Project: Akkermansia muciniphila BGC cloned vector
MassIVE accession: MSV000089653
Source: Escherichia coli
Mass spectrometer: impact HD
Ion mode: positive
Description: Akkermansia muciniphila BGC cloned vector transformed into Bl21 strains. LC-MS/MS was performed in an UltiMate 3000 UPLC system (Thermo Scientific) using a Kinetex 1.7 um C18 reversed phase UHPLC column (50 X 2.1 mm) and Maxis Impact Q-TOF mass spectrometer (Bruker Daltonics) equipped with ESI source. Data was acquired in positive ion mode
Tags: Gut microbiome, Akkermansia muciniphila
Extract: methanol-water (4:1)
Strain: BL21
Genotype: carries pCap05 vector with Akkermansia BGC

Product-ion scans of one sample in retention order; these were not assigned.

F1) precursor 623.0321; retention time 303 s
[289.9435,445] / [331.9543,854] / [351.9587,680] / [353.9561,447] / [393.9723,1620] / [413.9745,915] / [415.9712,1144] / [455.9871,1542] / [457.9844,494] / [475.9938,1664] / [477.9888,2990] / [540.0048,8417] / [541.0112,941] / [558.0172,2544] / [559.0199,390] / [623.0322,9999]

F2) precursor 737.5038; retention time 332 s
[734.4608,471] / [737.5023,9999]

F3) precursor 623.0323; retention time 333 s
[287.9483,366] / [289.9438,654] / [331.9543,851] / [351.9601,762] / [393.9706,1755] / [395.9645,389] / [413.9768,1072] / [415.9735,1242] / [455.9875,1522] / [457.9836,512] / [475.9930,1931] / [477.9887,3202] / [540.0059,8198] / [541.0059,936] / [558.0161,2855] / [623.0316,9999]

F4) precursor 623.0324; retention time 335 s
[289.9408,366] / [331.9552,731] / [351.9605,473] / [393.9704,1370] / [413.9757,952] / [415.9712,1302] / [455.9871,1512] / [457.9890,435] / [475.9934,1527] / [477.9894,2559] / [540.0067,7733] / [541.0063,835] / [558.0165,2731] / [559.0203,456] / [623.0320,9999]

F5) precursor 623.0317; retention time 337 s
[269.9371,389] / [289.9419,573] / [329.9597,396] / [331.9554,771] / [351.9591,524] / [353.9553,367] / [393.9702,1450] / [413.9763,1128] / [415.9713,1100] / [455.9875,1421] / [457.9840,451] / [475.9933,1578] / [477.9901,3056] / [540.0046,7386] / [541.0097,767] / [558.0168,2650] / [623.0321,9999]

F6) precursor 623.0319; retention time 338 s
[287.9477,395] / [289.9440,430] / [331.9532,774] / [351.9603,636] / [393.9712,1455] / [413.9748,1133] / [415.9730,997] / [455.9867,1488] / [457.9830,514] / [475.9951,1491] / [477.9896,2646] / [478.9882,390] / [540.0065,7804] / [541.0083,890] / [558.0164,2751] / [559.0181,425] / [623.0320,9999]

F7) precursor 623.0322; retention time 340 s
[269.9382,372] / [289.9452,531] / [290.9283,444] / [331.9536,989] / [351.9584,746] / [353.9547,414] / [373.9639,468] / [393.9717,1454] / [413.9766,1217] / [415.9730,1222] / [455.9872,1719] / [475.9936,1728] / [477.9894,2851] / [478.9897,393] / [540.0060,8065] / [541.0067,963] / [558.0164,2309] / [623.0311,9999]

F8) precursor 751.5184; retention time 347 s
[120.9711,516] / [164.0092,2328] / [589.5192,734] / [590.5283,656] / [611.4907,1149] / [709.4966,711] / [748.4765,1750] / [749.4887,1156] / [751.5174,9999]

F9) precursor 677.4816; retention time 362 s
[237.2223,375] / [535.4692,1529] / [536.4740,940] / [537.4782,329] / [677.4800,9999]

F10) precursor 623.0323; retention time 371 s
[289.9435,542] / [329.9584,441] / [331.9551,878] / [333.9499,337] / [351.9579,734] / [393.9705,1282] / [413.9761,1143] / [415.9708,1059] / [455.9872,1649] / [457.9826,432] / [475.9942,1582] / [477.9890,2901] / [478.9849,344] / [540.0070,7501] / [541.0110,978] / [558.0161,2406] / [623.0319,9999]

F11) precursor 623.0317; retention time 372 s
[269.9367,335] / [289.9435,605] / [290.9279,404] / [291.9395,365] / [331.9532,791] / [351.9590,717] / [393.9712,1933] / [395.9662,337] / [413.9768,857] / [415.9737,885] / [455.9869,1778] / [457.9833,567] / [475.9942,1502] / [477.9893,2899] / [540.0052,8135] / [541.0067,1065] / [558.0173,2800] / [623.0317,9999]

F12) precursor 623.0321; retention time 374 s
[269.9357,397] / [289.9431,528] / [290.9274,386] / [331.9539,825] / [333.9489,378] / [351.9612,499] / [353.9533,418] / [393.9698,1812] / [413.9779,1030] / [415.9735,999] / [455.9866,1457] / [457.9833,620] / [475.9926,1657] / [477.9896,2653] / [540.0062,7544] / [541.0092,813] / [558.0139,2783] / [623.0310,9999]

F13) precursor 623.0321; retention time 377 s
[289.9447,387] / [331.9530,812] / [351.9603,655] / [353.9541,477] / [393.9705,1804] / [395.9650,510] / [413.9767,1025] / [415.9725,1301] / [455.9846,1461] / [457.9838,568] / [475.9921,1575] / [477.9887,2803] / [478.9890,406] / [540.0057,7992] / [541.0093,1054] / [558.0156,2571] / [623.0317,9999]

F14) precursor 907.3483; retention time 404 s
[117.0920,468] / [164.0111,1039] / [175.1342,689] / [549.4872,485] / [563.4963,361] / [577.5242,904] / [640.4225,382] / [740.5168,872] / [741.5264,582] / [742.5208,468] / [788.5245,425] / [907.3506,9999]

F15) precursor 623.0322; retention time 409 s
[289.9421,447] / [291.9387,384] / [331.9549,883] / [351.9602,596] / [393.9695,1615] / [413.9788,929] / [415.9719,1082] / [455.9866,1509] / [457.9822,382] / [475.9945,1675] / [477.9893,2794] / [478.9861,443] / [540.0056,7820] / [541.0103,880] / [558.0149,2590] / [559.0229,368] / [623.0314,9999]

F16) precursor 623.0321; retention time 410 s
[287.9484,452] / [289.9439,465] / [331.9545,794] / [351.9607,429] / [393.9702,1578] / [413.9770,1130] / [415.9717,925] / [455.9863,1255] / [457.9815,472] / [475.9944,1342] / [477.9896,2806] / [540.0058,8588] / [541.0099,856] / [558.0165,2489] / [623.0320,9999]

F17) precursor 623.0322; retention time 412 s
[289.9423,386] / [290.9292,379] / [329.9584,409] / [331.9523,798] / [351.9604,469] / [373.9656,393] / [393.9691,1770] / [413.9767,1150] / [415.9727,1070] / [455.9869,1855] / [457.9827,623] / [475.9948,1641] / [477.9896,3511] / [540.0055,8540] / [541.0088,1203] / [558.0162,2536] / [623.0328,9999]

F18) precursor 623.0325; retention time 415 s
[125.9919,414] / [289.9435,454] / [291.9412,362] / [331.9530,706] / [351.9599,562] / [393.9695,1355] / [413.9761,799] / [415.9709,989] / [455.9869,1462] / [457.9855,486] / [475.9923,1618] / [477.9879,2936] / [540.0065,7445] / [541.0074,936] / [558.0168,2647] / [623.0315,9999]

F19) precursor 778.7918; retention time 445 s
[117.0905,1273] / [175.1334,1388] / [223.0645,2776] / [233.1751,1411] / [285.0081,1660] / [297.0810,1839] / [299.0628,4855] / [355.0704,9999] / [356.0704,4025] / [357.0703,2829] / [359.0289,2888] / [360.0284,1442] / [361.0254,1330] / [371.1011,5458] / [372.1061,2359] / [373.0989,1782] / [429.0920,2915] / [430.0892,1461]

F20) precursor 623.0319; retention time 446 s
[289.9454,545] / [331.9546,764] / [351.9598,539] / [353.9511,343] / [393.9697,1406] / [413.9746,894] / [415.9726,886] / [455.9873,1266] / [457.9861,375] / [475.9930,1433] / [477.9889,3019] / [540.0051,7633] / [541.0052,821] / [558.0159,2397] / [623.0321,9999]

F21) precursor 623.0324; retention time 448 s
[289.9446,564] / [291.9372,374] / [331.9536,813] / [335.2193,626] / [351.9605,661] / [353.9531,371] / [373.9631,358] / [393.9715,1442] / [413.9768,935] / [415.9727,1122] / [455.9862,1874] / [475.9937,1527] / [477.9899,2863] / [478.9967,366] / [540.0056,7624] / [541.0097,938] / [558.0175,2367] / [623.0319,9999]

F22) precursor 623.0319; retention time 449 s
[289.9435,440] / [331.9558,748] / [351.9598,630] / [373.9635,383] / [393.9698,1499] / [395.9652,391] / [413.9745,940] / [415.9695,805] / [455.9878,1318] / [457.9795,415] / [475.9937,1529] / [477.9883,2694] / [540.0043,8069] / [541.0073,932] / [558.0167,2639] / [623.0325,9999]

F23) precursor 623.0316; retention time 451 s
[287.9461,383] / [289.9441,580] / [331.9538,856] / [351.9596,555] / [353.9562,404] / [373.9660,444] / [393.9690,1647] / [413.9777,1348] / [415.9717,1121] / [455.9867,1299] / [457.9813,590] / [475.9927,1889] / [477.9892,3412] / [478.9831,410] / [540.0055,8253] / [541.0065,873] / [558.0163,3037] / [623.0324,9999]

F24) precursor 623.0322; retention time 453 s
[289.9429,506] / [331.9538,884] / [351.9582,688] / [393.9711,1315] / [413.9774,1279] / [415.9725,749] / [455.9884,1329] / [457.9857,353] / [475.9935,1590] / [477.9890,2415] / [540.0051,7907] / [541.0099,981] / [558.0162,2680] / [623.0308,9999]

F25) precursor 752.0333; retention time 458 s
[108.0857,5805] / [117.0908,5956] / [175.1336,9999] / [186.1265,5107] / [215.1438,4680] / [233.1774,8603] / [409.2713,5561] / [429.2853,6352] / [438.7879,6747] / [467.3154,4834] / [493.3255,5288] / [554.3743,4802] / [583.3902,6655] / [612.4094,7841] / [641.4396,5317] / [737.5032,7079] / [748.4936,5107] / [749.5233,5898]

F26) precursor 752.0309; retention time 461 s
[108.0855,5986] / [117.0922,5449] / [166.1277,4126] / [175.1340,6254] / [186.1247,4685] / [215.1457,5043] / [233.1752,5068] / [313.1978,4731] / [438.2864,5942] / [438.7887,4104] / [467.3095,5380] / [554.3716,9999] / [554.8752,4731] / [583.3961,6074] / [612.4185,5468] / [621.4149,4550] / [699.4730,4821] / [749.5015,5629]

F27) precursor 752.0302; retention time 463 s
[117.0911,6860] / [175.1326,5800] / [233.1753,4323] / [415.9390,4782] / [454.9679,4262] / [467.3053,4948] / [473.9824,4179] / [496.3231,5385] / [496.8321,4116] / [525.3503,5366] / [554.3697,3886] / [583.4059,4096] / [612.4084,3825] / [641.4393,4345] / [699.4733,9999] / [737.5054,5029] / [749.5052,4428] / [750.0222,4594]

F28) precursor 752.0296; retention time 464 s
[117.0913,9999] / [186.1238,5561] / [233.1759,5688] / [380.2433,6274] / [409.2694,5610] / [416.2737,5507] / [435.2839,8241] / [438.2909,7499] / [467.3116,5585] / [467.8107,5561] / [493.6633,6430] / [525.3542,8671] / [554.3769,7651] / [583.3889,6733] / [728.4903,6225] / [749.7690,5971] / [750.0115,7499] / [750.5092,5917]

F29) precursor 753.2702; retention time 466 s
[117.0916,889] / [175.1334,657] / [233.1763,633] / [380.2447,576] / [409.2632,503] / [415.9397,425] / [435.2866,475] / [438.2851,623] / [447.2891,500] / [467.3039,467] / [525.3477,425] / [554.3663,550] / [583.3982,534] / [583.8887,528] / [612.4093,568] / [670.4592,439] / [751.5175,493] / [753.2692,9999]

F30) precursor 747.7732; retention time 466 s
[117.0909,3703] / [186.1228,1955] / [233.1760,2359] / [380.2449,2464] / [409.2696,3286] / [415.9411,2939] / [416.2738,2053] / [435.2910,2978] / [438.2891,3110] / [454.9706,2373] / [467.3080,3286] / [467.8151,2209] / [473.9807,2634] / [493.6638,2138] / [512.6766,2334] / [603.5343,9999] / [604.5379,8886] / [612.4102,1883]

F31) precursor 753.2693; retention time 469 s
[117.0916,1016] / [175.1335,544] / [186.1257,714] / [233.1747,556] / [244.1663,426] / [380.2466,529] / [409.2664,442] / [438.2855,765] / [438.7906,531] / [447.2937,629] / [467.3059,627] / [493.6634,424] / [525.3539,470] / [525.8541,588] / [583.3923,600] / [641.4341,690] / [670.4565,586] / [753.2688,9999]

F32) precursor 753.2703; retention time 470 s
[117.0913,635] / [233.1770,441] / [371.2380,378] / [380.2447,490] / [389.2523,427] / [409.2666,652] / [438.2919,434] / [454.9727,368] / [467.3076,598] / [473.9859,539] / [496.3268,478] / [525.3528,506] / [525.8538,361] / [554.3665,590] / [554.8710,406] / [583.3872,568] / [612.9234,349] / [753.2703,9999]

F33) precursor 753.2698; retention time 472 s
[117.0908,579] / [175.1332,509] / [186.1246,362] / [233.1753,357] / [380.2444,460] / [438.2878,664] / [467.3080,342] / [496.3292,478] / [505.3297,350] / [525.3506,566] / [554.3729,473] / [554.8702,366] / [583.3909,405] / [583.8973,358] / [612.4139,727] / [641.4345,451] / [679.4660,349] / [753.2682,9999]

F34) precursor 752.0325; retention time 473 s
[117.0913,9999] / [175.1341,6650] / [380.2450,6489] / [389.2506,7494] / [409.2662,6225] / [447.2917,5937] / [467.3064,8075] / [496.3327,6620] / [554.3775,6147] / [554.8731,5488] / [583.3930,9682] / [612.4120,7280] / [641.4356,7070] / [699.4761,5829] / [748.4872,5961] / [749.5130,6884] / [750.0250,8759] / [750.5162,6279]

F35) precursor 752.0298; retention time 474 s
[117.0913,8090] / [175.1355,4409] / [186.1231,5297] / [409.2628,6181] / [438.2895,6611] / [447.2885,5478] / [467.3094,9999] / [467.8129,4772] / [493.3350,6796] / [496.3335,5952] / [525.3520,6113] / [583.3892,5429] / [612.4156,8271] / [641.4384,5864] / [670.9525,4409] / [699.4777,4704] / [699.9808,4477] / [750.0148,8910]

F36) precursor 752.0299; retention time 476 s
[117.0905,5795] / [175.1317,7778] / [215.1449,6005] / [380.2457,7382] / [409.2695,9657] / [415.9382,9628] / [438.2886,8202] / [467.3054,9999] / [467.8180,6161] / [496.3271,9496] / [525.3495,7089] / [554.3760,6611] / [583.3955,7353] / [583.8946,7885] / [612.4179,7275] / [641.4402,9442] / [749.7703,9311] / [750.0089,5927]

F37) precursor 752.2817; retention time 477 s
[117.0918,5776] / [175.1334,7446] / [380.2465,9999] / [435.2875,6874] / [438.2876,5917] / [467.3134,6039] / [473.9836,8066] / [525.3550,6254] / [554.3725,6064] / [554.8761,5634] / [583.8935,5917] / [641.4431,7612] / [641.9366,6298] / [699.4741,6181] / [699.9777,6132] / [737.4983,6274] / [749.7753,5346] / [750.5040,5439]

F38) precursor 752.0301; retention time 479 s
[117.0907,6132] / [380.2512,7934] / [409.2666,5585] / [435.2946,5693] / [438.2908,7172] / [438.7935,5019] / [467.3054,4455] / [496.3291,9999] / [525.3493,6845] / [554.8793,4521] / [583.3936,7392] / [584.3931,5497] / [612.9173,5283] / [641.4291,4978] / [670.9602,4826] / [728.5037,4260] / [750.0114,6845] / [750.5088,7392]

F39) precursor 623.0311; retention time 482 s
[269.9388,877] / [331.9520,1012] / [351.9593,535] / [353.9597,432] / [393.9705,1481] / [413.9767,988] / [415.9726,1094] / [455.9852,1281] / [457.9817,704] / [475.9945,1940] / [477.9886,2429] / [540.0058,7763] / [541.0095,1145] / [558.0186,2221] / [559.0255,414] / [619.4468,429] / [620.4464,520] / [623.0324,9999]

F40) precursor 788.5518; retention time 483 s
[99.0816,6235] / [117.0897,4318] / [157.1235,6884] / [409.2701,5063] / [425.9455,6689] / [438.2938,6137] / [445.2887,3994] / [467.3100,4416] / [511.8466,4448] / [525.3549,5258] / [612.4136,4643] / [641.4410,5131] / [706.4439,9999] / [786.0302,5063] / [786.2865,7240] / [786.5342,3960] / [786.5748,4675] / [786.7917,5878]

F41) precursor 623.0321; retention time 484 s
[287.9458,593] / [291.9431,395] / [331.9528,1110] / [351.9582,659] / [353.9581,377] / [393.9715,1272] / [395.9675,430] / [413.9775,804] / [415.9754,866] / [455.9892,2089] / [457.9784,620] / [475.9944,1667] / [477.9892,3152] / [540.0057,8244] / [558.0155,2842] / [602.0259,436] / [620.4381,389] / [623.0308,9999]

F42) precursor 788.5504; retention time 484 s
[99.0832,4209] / [117.0913,9999] / [175.1342,6518] / [255.1578,3354] / [396.9278,3986] / [424.2744,4336] / [467.3080,3764] / [496.3329,4272] / [518.3416,5634] / [525.3527,4018] / [546.3582,4113] / [547.3638,4113] / [583.8937,5917] / [706.4371,4873] / [786.0414,5600] / [786.2845,5698] / [786.5381,6991] / [786.8002,4619]

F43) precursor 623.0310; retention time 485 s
[289.9431,527] / [331.9516,1031] / [351.9619,817] / [373.9610,403] / [391.9693,479] / [393.9694,1874] / [413.9717,1013] / [415.9716,1290] / [455.9876,1264] / [475.9946,1583] / [477.9892,3389] / [494.0078,487] / [540.0053,7850] / [541.0067,1046] / [558.0167,2324] / [620.4384,429] / [621.4222,494] / [623.0316,9999]

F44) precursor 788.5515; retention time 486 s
[81.0315,4368] / [117.0918,4222] / [166.1268,5235] / [175.1310,9999] / [233.1751,3934] / [380.2463,6858] / [454.9677,4764] / [467.3083,4801] / [488.6579,4151] / [496.3285,7509] / [554.3743,5415] / [583.3821,5161] / [583.8958,4405] / [706.4434,7614] / [753.2679,4693] / [786.0468,5885] / [786.5410,6858] / [786.7823,5705]

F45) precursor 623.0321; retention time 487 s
[204.9732,375] / [267.9410,345] / [291.9380,345] / [309.9492,356] / [329.9556,394] / [373.9578,353] / [393.9720,1149] / [413.9794,772] / [415.9724,818] / [455.9871,1453] / [475.9937,1266] / [477.9893,2062] / [540.0059,6512] / [541.0074,888] / [558.0149,2052] / [559.0228,451] / [620.4383,418] / [623.0308,9999]

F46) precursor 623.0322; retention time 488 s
[274.9259,394] / [331.9544,1433] / [351.9583,471] / [373.9605,422] / [393.9702,1624] / [395.9667,410] / [413.9728,1283] / [415.9708,702] / [455.9905,1575] / [475.9984,1153] / [477.9906,2847] / [478.9802,995] / [519.9937,430] / [540.0053,8657] / [541.0047,1116] / [558.0165,3365] / [621.4244,767] / [623.0305,9999]

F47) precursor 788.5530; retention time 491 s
[115.0747,4228] / [117.0918,5292] / [175.1323,9042] / [233.1780,5624] / [247.8343,4375] / [387.2480,4780] / [409.2705,6728] / [483.9784,4301] / [496.3279,5956] / [503.6598,4594] / [525.8489,4043] / [598.3923,5512] / [612.4162,6323] / [685.4590,4521] / [706.4419,6249] / [786.0425,6030] / [786.2934,9999] / [786.5352,8310]

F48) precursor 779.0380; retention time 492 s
[81.0326,710] / [99.0809,626] / [117.0917,1543] / [137.1086,582] / [175.1325,997] / [233.1746,1013] / [409.2647,670] / [438.2877,861] / [469.3104,690] / [473.9817,582] / [496.3245,897] / [554.3666,654] / [612.9176,674] / [663.4472,574] / [670.4576,813] / [699.4764,578] / [775.5298,909] / [779.0350,9999]

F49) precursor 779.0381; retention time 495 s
[99.0810,746] / [108.0872,526] / [115.0775,589] / [117.0909,1069] / [157.1231,760] / [175.1319,855] / [244.1673,680] / [351.2267,778] / [402.2611,641] / [431.2816,599] / [488.6602,803] / [554.3726,799] / [584.4044,536] / [641.4339,592] / [663.4550,547] / [670.4536,673] / [775.5310,803] / [779.0364,9999]

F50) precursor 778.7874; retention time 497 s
[115.0761,548] / [117.0911,468] / [175.1337,442] / [186.1234,447] / [233.1767,423] / [435.2843,575] / [438.2905,463] / [467.3140,556] / [493.6633,447] / [496.3406,455] / [518.8427,500] / [525.3554,471] / [554.3724,479] / [583.8923,540] / [641.4319,466] / [775.5330,745] / [775.7902,910] / [778.7857,9999]

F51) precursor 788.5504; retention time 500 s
[115.0780,4689] / [175.1327,5068] / [409.2733,5346] / [415.9415,5205] / [431.2756,5864] / [454.9639,4379] / [464.9733,4621] / [482.3105,5205] / [532.0206,4274] / [554.3712,5790] / [583.4008,4689] / [706.4313,4931] / [728.4953,5517] / [786.0311,4516] / [786.2872,8583] / [786.5422,9999] / [786.7879,4724] / [787.0382,4758]

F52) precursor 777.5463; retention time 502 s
[117.0903,4685] / [186.1238,4631] / [215.1454,4235] / [313.1999,5078] / [380.2409,3974] / [389.2508,4499] / [460.3038,5024] / [518.3528,3474] / [525.3488,3737] / [583.3935,4709] / [699.9894,3842] / [750.5059,4157] / [753.5201,4736] / [775.0293,3552] / [775.2878,7289] / [775.5372,9999] / [775.7852,7524] / [776.0210,4472]

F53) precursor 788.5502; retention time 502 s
[175.1310,3835] / [409.2737,5444] / [431.2793,3835] / [438.2853,4426] / [438.7878,3935] / [445.2913,3640] / [467.3069,6064] / [554.3642,4624] / [554.8758,4099] / [612.4160,4655] / [627.4473,3672] / [706.4406,5932] / [737.5264,4624] / [786.0407,5244] / [786.2797,8329] / [786.5367,9999] / [786.7887,8588] / [787.0321,5244]

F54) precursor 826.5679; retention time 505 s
[99.0816,491] / [115.0773,434] / [175.1370,531] / [215.1486,509] / [397.2528,456] / [513.3387,575] / [554.3738,465] / [583.4009,438] / [583.8949,735] / [612.4104,805] / [670.4564,443] / [671.4535,487] / [729.4940,443] / [762.4978,797] / [823.3036,845] / [823.5715,447] / [823.7919,456] / [826.5665,9999]

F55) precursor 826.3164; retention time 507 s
[99.0797,600] / [115.0759,595] / [117.0931,623] / [157.1215,709] / [233.1750,519] / [397.2572,504] / [438.2839,633] / [445.2917,547] / [467.8231,557] / [473.9805,695] / [525.3485,490] / [554.3832,471] / [554.8863,476] / [621.4169,661] / [670.4561,861] / [758.5149,576] / [823.0558,728] / [826.3162,9999]

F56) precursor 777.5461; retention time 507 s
[175.1321,3547] / [208.1384,3149] / [215.1460,3347] / [233.1737,3921] / [371.2362,3149] / [409.2660,4118] / [435.2889,3039] / [518.3487,4162] / [547.3610,3171] / [612.4098,3413] / [663.4479,3767] / [670.4636,2995] / [692.4690,3547] / [728.4960,3789] / [775.0256,4868] / [775.2797,9779] / [775.5342,9999] / [775.7819,5859]

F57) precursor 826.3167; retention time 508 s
[87.0448,394] / [99.0828,383] / [117.0903,376] / [186.1265,352] / [381.2481,345] / [388.2431,359] / [438.2917,341] / [455.3009,373] / [467.3127,323] / [493.9893,446] / [532.6837,337] / [552.3660,422] / [554.8835,503] / [790.0428,478] / [822.8106,661] / [823.0713,376] / [823.3087,471] / [826.3184,9999]

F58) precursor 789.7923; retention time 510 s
[99.0829,375] / [115.0760,397] / [215.1478,410] / [380.2519,413] / [447.2913,426] / [453.7979,448] / [467.3163,486] / [496.3314,483] / [511.3354,559] / [525.3452,552] / [547.3664,372] / [554.3663,486] / [598.4005,372] / [612.9177,432] / [737.5062,368] / [786.5425,1242] / [787.0392,562] / [789.7923,9999]

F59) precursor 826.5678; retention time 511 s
[81.0704,357] / [87.0455,455] / [117.0896,411] / [273.1896,389] / [371.2358,411] / [409.7678,346] / [431.2776,389] / [435.2855,495] / [465.3063,400] / [469.3041,386] / [525.3488,375] / [554.3740,706] / [583.3882,397] / [612.4145,509] / [663.9484,375] / [795.5364,429] / [823.8028,473] / [826.5654,9999]

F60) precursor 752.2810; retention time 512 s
[117.0920,9999] / [233.1770,6591] / [409.2720,5869] / [438.2890,7475] / [467.3069,6972] / [473.9861,5995] / [496.3291,6874] / [554.3730,8168] / [555.3751,5678] / [583.3922,6088] / [641.4390,6908] / [670.4644,5995] / [670.9640,7695] / [737.4981,5995] / [749.5074,8041] / [749.7591,6845] / [750.0140,9809] / [750.5013,6435]

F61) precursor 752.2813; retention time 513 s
[157.1230,5781] / [380.7490,5810] / [409.2661,9481] / [473.9767,5932] / [487.3260,5473] / [496.3315,9418] / [496.8346,7489] / [525.8549,6205] / [554.3741,9999] / [583.4014,9604] / [583.8932,6054] / [641.4366,9110] / [699.4843,5566] / [749.5028,5932] / [749.7651,5839] / [750.0173,8744] / [750.2626,6576] / [750.7061,7157]

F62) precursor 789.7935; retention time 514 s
[117.0929,795] / [186.1271,446] / [409.2644,344] / [415.9346,338] / [424.2701,485] / [438.2883,601] / [493.3246,344] / [554.3719,347] / [583.9066,347] / [679.4599,321] / [699.4764,344] / [714.4887,324] / [753.2629,319] / [767.5234,372] / [786.2974,316] / [786.5422,705] / [786.7830,366] / [789.7929,9999]

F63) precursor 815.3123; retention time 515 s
[117.0902,1147] / [157.1042,641] / [157.1232,839] / [233.1723,600] / [380.2460,693] / [391.9238,542] / [409.2642,565] / [435.2814,745] / [467.3097,914] / [475.3019,705] / [554.3711,763] / [749.4974,571] / [800.7929,588] / [812.0488,1177] / [812.3105,944] / [812.5571,751] / [812.8035,588] / [815.3112,9999]

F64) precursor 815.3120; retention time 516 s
[87.0456,482] / [99.0820,553] / [117.0920,989] / [467.3110,934] / [473.9884,614] / [482.3223,502] / [489.3172,578] / [525.3657,512] / [547.0317,502] / [583.3969,710] / [612.4150,487] / [729.5119,492] / [778.7858,558] / [811.5513,842] / [811.8059,756] / [812.0561,1060] / [812.3054,675] / [815.3098,9999]

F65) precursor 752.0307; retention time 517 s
[215.1461,5131] / [409.2745,4560] / [409.7691,4489] / [447.3037,4963] / [496.3308,8930] / [525.3527,6152] / [554.3729,8407] / [583.3920,7123] / [612.4180,6225] / [621.4153,4868] / [641.4340,7221] / [728.4995,4892] / [737.5010,4560] / [749.5135,5961] / [749.7683,7455] / [750.0149,9999] / [750.2717,5820] / [750.5144,8456]

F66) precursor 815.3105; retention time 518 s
[117.0923,659] / [233.1743,733] / [380.7486,426] / [449.9575,386] / [583.3916,443] / [670.4531,487] / [699.4648,509] / [737.5028,391] / [748.4813,399] / [800.7901,448] / [811.5472,637] / [811.7989,1115] / [812.0491,1519] / [812.3028,1041] / [812.5479,566] / [812.8020,391] / [813.5604,430] / [815.3112,9999]

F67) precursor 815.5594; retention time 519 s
[117.0900,1055] / [195.1491,400] / [380.2474,486] / [409.2665,647] / [417.2672,494] / [429.2926,404] / [460.3066,416] / [475.3133,457] / [498.6641,816] / [525.3499,424] / [576.3821,523] / [612.4094,404] / [641.4293,622] / [737.5020,494] / [801.3007,507] / [812.0538,449] / [812.3109,428] / [815.5593,9999]

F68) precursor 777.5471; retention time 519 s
[117.0910,3581] / [175.1339,3410] / [380.2508,3112] / [402.2600,3838] / [435.2877,3325] / [438.2902,3305] / [449.9549,3816] / [467.3069,3005] / [488.6562,3091] / [547.3624,3603] / [554.3693,3410] / [583.3877,4585] / [751.0134,3091] / [775.0254,5395] / [775.2776,9999] / [775.5350,7099] / [775.7812,7909] / [776.0272,5009]

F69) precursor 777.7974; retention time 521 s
[117.0899,3308] / [175.1327,2353] / [233.1756,2293] / [415.9452,1985] / [460.3001,2147] / [474.6511,2383] / [488.6580,2059] / [493.3314,2029] / [496.3273,2059] / [525.3469,2824] / [605.4023,2368] / [612.4163,2514] / [634.9309,2029] / [775.0301,4353] / [775.2787,9999] / [775.5331,7646] / [775.7857,4279] / [776.0327,3278]

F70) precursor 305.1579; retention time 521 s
[303.1461,1044] / [305.1573,9999]

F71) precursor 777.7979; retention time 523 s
[117.0907,3779] / [175.1349,3178] / [186.1241,4055] / [233.1765,3386] / [411.2676,3318] / [431.2840,5390] / [435.2867,3271] / [438.2928,3686] / [438.7947,3088] / [467.3121,6381] / [467.8091,3249] / [496.3434,4216] / [641.4291,4284] / [641.9385,3296] / [775.0330,4724] / [775.2811,9999] / [775.5342,8822] / [775.7864,8017]

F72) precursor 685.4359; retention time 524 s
[120.9662,286] / [164.0095,578] / [521.4543,388] / [543.4380,217] / [544.4467,286] / [683.4833,223] / [685.4345,9999]

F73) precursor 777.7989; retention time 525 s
[186.1270,3772] / [409.2675,4223] / [438.2888,3025] / [447.3013,3103] / [460.2983,3242] / [525.3624,2966] / [525.8429,2751] / [583.3915,3064] / [605.4134,2732] / [605.9100,2868] / [663.4548,4047] / [670.4603,3772] / [721.4844,3340] / [775.0276,6874] / [775.2886,5893] / [775.5328,9291] / [775.7852,6205] / [776.0320,9999]

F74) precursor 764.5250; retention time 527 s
[101.0706,8280] / [175.1318,2279] / [186.1234,1926] / [273.1909,2279] / [371.2390,2024] / [380.2460,2265] / [409.2726,3468] / [438.2862,2110] / [467.3115,2024] / [473.9882,2859] / [493.3289,2591] / [493.6670,2166] / [496.3352,2661] / [554.3741,3015] / [583.3907,3751] / [641.9412,2038] / [728.5031,2859] / [764.5279,9999]
